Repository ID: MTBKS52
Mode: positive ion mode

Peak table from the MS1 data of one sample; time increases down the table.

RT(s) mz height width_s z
998 338.349 5.3e1 12 -
998 103.959 2.7e1 6 -
998 506.479 2.4e1 10 -
999 568.588 6.6e1 5 -
999 607.594 5.3e1 4 -
999 633.616 4.8e1 18 -
999 487.377 2.7e1 3 -
999 355.287 2.3e1 3 -
999 617.574 4.4e1 4 -
999 560.518 4.4e1 6 -
999 545.486 2.8e1 5 -
999 397.334 2.0e1 6 -
999 523.511 1.9e1 5 -
1000 622.630 7.1e1 3 -
1000 636.649 6.3e1 10 -
1000 642.605 4.0e1 7 -
1000 703.698 1.6e1 8 -
1000 646.637 5.3e1 3 -
1000 597.622 4.5e1 4 -
1000 540.556 4.1e1 5 -
1000 570.600 2.7e1 4 -
1000 441.356 2.3e1 6 -
1000 443.332 2.1e1 3 -
1000 745.695 1.7e1 4 -
1001 182.194 4.7e1 9 -
1001 551.536 4.2e1 6 -
1001 656.605 3.8e1 6 -
1001 733.724 1.9e1 7 -
1001 489.349 1.8e1 6 -
1001 144.986 8.0e1 52 -
1001 634.632 7.0e1 13 -
1001 688.676 4.5e1 7 -
1001 534.506 4.0e1 7 -
1001 574.539 3.6e1 6 -
1001 784.599 3.6e1 3 -
1001 685.631 2.1e1 3 -
1001 583.473 2.0e1 6 -
1002 783.585 6.7e1 2 -
1002 552.562 5.6e1 4 -
1002 553.548 4.6e1 12 -
1002 603.571 4.6e1 4 -
1002 619.600 4.5e1 10 -
1002 565.562 3.7e1 5 -
1002 102.130 2.7e1 24 -
1002 728.705 2.9e1 7 -
1002 341.276 2.5e1 13 -
1002 416.389 2.1e1 4 -
1002 530.471 1.7e1 4 -
1003 606.605 7.8e1 9 -
1003 568.576 6.1e1 4 -
1003 630.607 5.0e1 4 -
1003 678.693 4.8e1 9 -
1003 357.262 3.7e1 5 -
1003 572.519 2.7e1 11 -
1003 683.634 2.0e1 4 -
1003 600.555 4.3e1 5 -
1003 628.569 4.2e1 3 -
1003 601.548 3.8e1 6 -
1003 401.299 3.2e1 5 -
1003 487.360 2.4e1 5 -
1003 528.559 1.9e1 7 -
1004 589.549 3.8e1 9 -
1004 706.679 3.4e1 7 -
1004 508.491 3.2e1 4 -
1004 487.369 3.1e1 6 -
1004 670.623 2.9e1 6 -
1004 619.448 1.9e1 5 -
1004 339.349 1.8e1 5 -
1004 604.581 5.7e1 4 -
1004 588.551 5.0e1 20 -
1004 575.538 4.9e1 10 -
1004 631.595 4.8e1 14 -
1004 509.498 2.4e1 8 -
1004 724.680 1.7e1 6 -
1005 596.609 6.8e1 4 -
1005 644.611 6.2e1 19 1
1005 579.568 4.7e1 7 -
1005 510.505 3.7e1 2 -
1005 561.525 3.3e1 5 -
1005 677.688 3.3e1 9 -
1005 732.742 2.6e1 5 -
1005 618.600 8.0e1 33 -
1005 662.645 5.8e1 6 -
1005 607.598 5.5e1 8 -
1005 593.586 5.2e1 17 -
1005 357.270 4.4e1 13 -
1005 658.627 3.9e1 3 -
1005 563.533 3.9e1 9 -
1005 520.480 3.3e1 4 -
1005 628.593 3.1e1 5 -
1006 632.621 7.5e1 5 -
1006 635.630 6.0e1 7 -
1006 552.550 5.9e1 4 1
1006 674.658 5.2e1 7 -
1006 540.546 4.8e1 3 -
1006 654.631 4.5e1 5 -
1006 567.577 4.0e1 8 -
1006 577.541 3.7e1 5 -
1006 537.521 3.7e1 11 -
1006 694.670 3.7e1 5 -
1006 659.620 3.6e1 5 -
1006 720.706 3.2e1 3 -
1006 547.501 2.9e1 5 -
1006 523.498 2.9e1 5 -
1006 102.093 2.7e1 7 -
1006 556.463 1.6e1 5 -
1006 578.571 6.8e1 8 -
1006 636.638 6.6e1 7 -
1006 538.536 6.3e1 8 -
1006 582.593 6.0e1 5 -
1006 664.675 5.9e1 7 -
1006 676.671 5.0e1 13 -
1006 704.709 4.0e1 6 -
1006 532.490 3.2e1 6 -
1006 327.250 1.7e1 4 -
1007 562.537 5.5e1 11 -
1007 338.343 5.1e1 7 -
1007 565.548 4.7e1 7 -
1007 599.542 3.0e1 5 -
1007 506.473 2.3e1 9 -
1007 580.591 7.8e1 9 -
1007 615.557 3.9e1 3 -
1007 643.595 3.7e1 4 -
1007 535.504 3.2e1 6 -
1007 573.524 3.2e1 6 -
1007 521.479 3.1e1 4 -
1007 512.417 2.7e1 6 -
1007 559.501 2.4e1 5 -
1008 621.606 6.1e1 14 -
1008 526.536 5.7e1 11 -
1008 554.568 5.6e1 9 -
1008 660.640 5.6e1 5 -
1008 583.608 3.4e1 4 -
1008 640.585 2.5e1 5 -
1008 764.553 1.6e1 5 -
1008 632.607 6.5e1 5 -
1008 590.574 6.0e1 6 -
1008 630.595 6.0e1 18 -
1008 540.556 4.7e1 9 -
1008 657.608 3.3e1 4 -
1008 385.297 3.1e1 6 -
1008 586.525 3.0e1 5 -
1008 558.508 3.0e1 13 -
1008 103.956 2.1e1 8 -
1009 217.108 3.3e1 11 -
1009 539.544 3.2e1 11 -
1009 720.682 2.8e1 2 -
1009 604.589 7.1e1 11 -
1009 685.622 2.5e1 4 -
1010 622.637 7.8e1 5 -
1010 522.506 5.2e1 6 -
1010 603.553 4.7e1 4 -
1010 686.650 4.5e1 7 -
1010 549.519 3.5e1 11 -
1010 708.704 3.4e1 3 -
1010 499.404 2.0e1 7 -
1010 683.628 1.9e1 7 -
1010 406.332 4.8e1 4 -
1010 357.268 4.4e1 3 -
1010 415.304 2.6e1 4 -
1010 542.439 1.8e1 5 -
1010 719.721 1.7e1 5 -
1010 407.315 1.7e1 4 -
1011 610.625 6.0e1 5 -
1011 638.660 5.5e1 5 -
1011 574.534 5.3e1 11 -
1011 616.584 5.3e1 15 -
1011 536.178 4.5e1 6 -
1011 313.243 3.2e1 8 -
1011 146.986 2.9e1 6 -
1011 102.127 2.4e1 5 -
1011 719.583 2.0e1 3 -
1011 480.453 1.9e1 6 -
1011 129.988 1.7e1 8 -
1011 393.310 5.3e1 5 -
1011 700.669 3.9e1 4 -
1011 149.027 3.6e1 5 -
1011 535.507 3.0e1 3 -
1011 587.541 2.7e1 7 -
1011 681.655 2.5e1 5 -
1011 494.466 2.3e1 5 -
1011 623.498 2.1e1 5 -
1012 579.569 5.0e1 4 -
1012 677.668 3.6e1 3 -
1012 556.586 2.8e1 5 -
1012 708.537 2.5e1 4 -
1012 582.598 7.6e1 9 -
1012 619.597 6.2e1 11 -
1012 662.661 5.7e1 4 -
1012 628.571 4.9e1 6 -
1012 563.540 4.5e1 10 -
1012 542.573 2.3e1 7 -
1013 634.637 6.6e1 9 -
1013 648.651 6.2e1 5 -
1013 638.648 6.1e1 5 -
1013 674.657 5.0e1 7 -
1013 678.691 4.6e1 4 -
1013 393.301 4.4e1 7 -
1013 546.504 3.6e1 7 -
1013 530.457 2.1e1 5 -
1013 592.586 8.0e1 5 -
1013 648.640 6.5e1 9 -
1013 702.694 4.0e1 8 -
1013 686.667 3.5e1 8 -
1013 670.624 3.4e1 4 -
1013 570.596 3.2e1 4 -
1013 399.320 2.8e1 8 -
1013 518.490 2.0e1 3 -
1013 764.534 1.7e1 6 -
1013 625.530 1.7e1 4 -
1014 608.615 8.3e1 17 -
1014 633.613 5.5e1 10 -
1014 536.525 5.4e1 6 -
1014 661.633 4.9e1 7 -
1014 534.501 4.8e1 11 -
1014 508.489 2.8e1 11 -
1014 445.316 2.6e1 8 -
1014 544.485 2.1e1 4 -
1014 380.345 1.8e1 9 -
1014 617.583 4.9e1 4 -
1014 182.197 4.5e1 4 -
1014 694.692 3.9e1 7 -
1014 549.519 3.6e1 6 -
1014 692.714 3.5e1 5 -
1014 727.679 1.9e1 4 -
1014 677.527 1.8e1 4 -
1015 652.673 5.4e1 4 -
1015 612.646 2.7e1 5 -
1015 636.639 7.3e1 6 -
1015 624.645 6.4e1 4 -
1015 563.528 5.1e1 4 -
1015 577.561 4.9e1 5 -
1015 579.562 4.8e1 6 -
1015 658.635 4.7e1 2 -
1016 552.556 7.0e1 10 -
1016 602.572 5.5e1 10 -
1016 588.562 4.7e1 6 -
1016 567.561 4.7e1 5 -
1016 600.548 4.5e1 4 -
1016 537.518 4.3e1 7 -
1016 512.525 3.2e1 3 -
1016 521.478 2.8e1 5 -
1016 557.472 2.2e1 8 -
1016 632.621 6.5e1 6 -
1016 662.666 6.1e1 6 -
1016 550.532 5.6e1 4 -
1016 647.626 5.5e1 10 -
1016 581.584 5.1e1 5 -
1016 670.630 4.5e1 3 -
1016 631.605 4.5e1 6 -
1016 609.621 4.5e1 10 -
1016 575.530 4.3e1 9 -
1016 585.511 3.1e1 8 -
1016 313.238 3.0e1 4 -
1016 750.545 2.1e1 3 -
1016 129.989 2.1e1 5 -
1016 758.716 2.0e1 4 -
1017 578.564 8.3e1 11 1
1017 582.603 6.5e1 5 -
1017 591.568 4.8e1 7 -
1017 551.542 4.7e1 4 -
1017 645.601 4.7e1 4 -
1017 510.505 3.9e1 13 -
1017 535.512 3.8e1 5 -
1017 357.264 3.8e1 4 -
1017 556.580 3.0e1 7 -
1017 706.721 2.8e1 3 -
1017 716.711 2.6e1 3 -
1017 520.481 2.5e1 4 -
1017 712.674 2.3e1 5 -
1017 528.444 2.1e1 5 -
1017 547.497 4.2e1 3 -
1017 548.527 3.9e1 4 -
1017 663.650 3.6e1 8 -
1017 553.545 3.5e1 3 -
1017 587.518 3.2e1 5 -
1017 535.499 3.2e1 4 -
1017 514.531 1.6e1 5 -
1018 596.605 7.1e1 8 -
1018 638.654 6.7e1 4 -
1018 630.601 5.7e1 8 -
1018 672.639 4.1e1 4 -
1018 730.718 2.2e1 4 -
1018 136.024 1.6e1 6 -
1018 636.647 7.5e1 5 -
1018 611.639 3.4e1 6 -
1018 559.504 2.9e1 3 -
1018 625.539 2.7e1 5 -
1018 543.472 2.6e1 4 -
1019 644.625 5.4e1 4 -
1019 661.644 2.8e1 3 -
1019 473.357 2.6e1 13 -
1019 765.492 2.2e1 3 -
1019 149.029 1.6e1 5 -
1020 284.189 8.2e1 5 -
1020 512.521 2.8e1 4 -
1020 304.316 4.7e1 2 -
1020 267.184 4.3e1 5 -
1021 193.163 5.9e1 4 -
1021 229.205 4.8e1 3 -
1021 240.236 4.8e1 4 -
1021 175.151 4.6e1 5 -
1021 211.171 4.4e1 3 -
1021 384.355 3.7e1 4 -
1021 390.307 3.6e1 4 -
1021 209.157 3.0e1 6 -
1021 959.588 8.8e1 2 1
1021 339.654 5.4e1 4 -
1021 211.178 5.1e1 6 -
1021 282.285 5.0e1 2 -
1021 647.614 3.6e1 4 -
1021 954.622 3.4e1 4 -
1021 585.500 3.1e1 5 -
1021 684.656 2.9e1 4 -
1021 625.549 2.8e1 4 -
1021 248.170 2.5e1 3 -
1021 669.618 2.5e1 5 -
1021 639.543 2.1e1 4 -
1022 685.457 6.0e1 4 -
1022 651.659 4.2e1 4 -
1022 212.204 3.2e1 4 -
1022 498.497 2.2e1 5 -
1022 712.684 2.1e1 5 -
1022 643.595 4.0e1 8 -
1022 445.323 3.8e1 10 -
1022 545.475 3.3e1 8 -
1023 622.640 8.1e1 8 -
1023 684.640 4.4e1 4 -
1023 563.534 3.7e1 5 -
1023 487.369 3.6e1 4 -
1023 590.568 8.3e1 17 -
1023 609.618 6.6e1 7 -
1023 633.618 6.1e1 5 -
1023 549.525 4.1e1 4 -
1023 537.506 3.9e1 6 -
1023 670.628 3.7e1 3 -
1023 673.645 3.5e1 4 -
1023 770.743 1.7e1 3 -
1024 554.563 7.4e1 12 -
1024 647.636 6.0e1 4 -
1024 577.555 5.3e1 5 -
1024 587.539 4.7e1 4 -
1024 512.530 3.2e1 6 -
1024 742.690 3.2e1 6 -
1024 691.701 3.0e1 3 -
1024 626.550 3.0e1 5 -
1024 556.462 3.0e1 5 -
1024 662.661 7.8e1 7 -
1024 623.628 7.1e1 15 -
1024 508.493 4.3e1 9 -
1024 528.429 3.6e1 5 -
1025 560.518 5.8e1 17 -
1025 413.279 5.5e1 6 -
1025 714.693 3.3e1 6 -
1025 726.701 2.9e1 4 -
1025 744.740 2.4e1 4 -
1025 501.419 2.1e1 5 -
1025 564.555 8.9e1 31 -
1025 548.526 6.6e1 7 -
1025 591.569 6.5e1 10 -
1025 588.555 6.4e1 5 -
1025 686.663 5.1e1 14 -
1025 532.484 4.3e1 7 -
1025 730.736 2.8e1 5 -
1025 468.414 2.1e1 3 -
1026 635.627 7.8e1 8 -
1026 581.573 6.3e1 5 -
1026 614.547 6.3e1 9 -
1026 642.598 5.0e1 5 -
1026 698.660 4.8e1 8 -
1026 627.560 4.3e1 10 -
1026 493.456 2.6e1 5 -
1026 393.307 2.6e1 7 -
1026 502.424 1.9e1 5 -
1026 638.653 7.9e1 3 -
1026 538.540 7.1e1 4 -
1026 706.706 6.1e1 4 -
1026 637.641 5.4e1 6 -
1026 539.542 5.0e1 13 -
1026 561.509 4.8e1 5 -
1026 641.591 3.9e1 10 -
1026 583.605 3.6e1 5 -
1026 385.302 3.4e1 4 -
1026 556.585 3.3e1 6 -
1026 506.471 3.3e1 7 -
1027 644.603 6.9e1 6 -
1027 702.684 6.7e1 3 -
1027 540.552 6.2e1 8 -
1027 628.573 5.5e1 6 -
1027 645.606 5.2e1 4 -
1027 570.611 3.2e1 4 -
1027 494.479 2.6e1 4 -
1027 602.573 6.1e1 5 -
1027 553.551 5.3e1 11 -
1027 643.604 4.2e1 7 -
1027 489.342 2.7e1 4 -
1027 555.578 2.4e1 3 -
1027 485.385 1.6e1 3 -
1028 596.608 8.4e1 6 -
1028 605.583 8.1e1 16 -
